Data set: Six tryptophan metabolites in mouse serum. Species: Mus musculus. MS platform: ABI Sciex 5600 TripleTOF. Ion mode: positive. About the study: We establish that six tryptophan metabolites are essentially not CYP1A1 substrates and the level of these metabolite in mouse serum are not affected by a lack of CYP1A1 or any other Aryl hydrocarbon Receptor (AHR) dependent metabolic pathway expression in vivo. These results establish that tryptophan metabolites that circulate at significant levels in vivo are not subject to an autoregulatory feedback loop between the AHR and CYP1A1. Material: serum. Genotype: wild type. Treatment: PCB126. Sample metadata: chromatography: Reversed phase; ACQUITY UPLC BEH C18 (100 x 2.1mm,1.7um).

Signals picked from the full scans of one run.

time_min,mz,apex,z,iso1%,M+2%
11.21,365.194,7.2e2,-,-,-
11.21,255.160,5.5e2,-,-,-
11.21,343.213,5.2e2,-,-,-
11.21,475.288,3.5e2,-,-,-
11.21,323.185,3.3e2,-,-,-
11.21,117.934,3.2e2,-,-,-
11.21,267.161,3.0e2,-,-,-
11.21,274.171,2.7e2,-,-,-
11.21,110.008,2.3e2,-,-,-
11.21,71.929,2.3e2,-,-,-
11.21,97.968,2.1e2,-,-,-
11.21,208.944,1.8e2,-,-,-
11.21,309.165,1.8e2,-,-,-
11.21,114.970,1.6e2,-,-,-
11.21,90.507,1.5e2,-,-,-
11.21,349.196,1.1e2,-,-,-
11.25,158.961,2.1e3,1,13,-
11.25,426.311,5.4e2,-,-,-
11.25,425.311,5.0e2,-,-,-
11.25,351.241,4.9e2,-,-,-
11.25,547.347,4.2e2,-,-,-
11.25,525.364,4.1e2,-,-,-
11.25,583.404,3.9e2,-,-,-
11.25,211.133,3.8e2,-,-,-
11.25,68.993,3.1e2,-,-,-
11.25,390.256,2.8e2,-,-,-
11.25,82.997,2.8e2,-,-,-
11.25,412.289,2.7e2,-,-,-
11.25,235.132,2.7e2,-,-,-
11.25,182.962,2.6e2,-,-,-
11.25,932.701,2.3e2,-,-,-
11.25,140.068,2.2e2,-,-,-
11.25,236.939,2.2e2,-,-,-
11.25,261.133,1.8e2,-,-,-
11.29,673.230,1.3e3,1,25,-
11.29,343.174,6.1e2,-,-,-
11.29,233.114,5.3e2,-,-,-
11.29,415.234,4.9e2,-,-,-
11.29,329.159,4.8e2,-,-,-
11.29,269.136,3.2e2,-,-,-
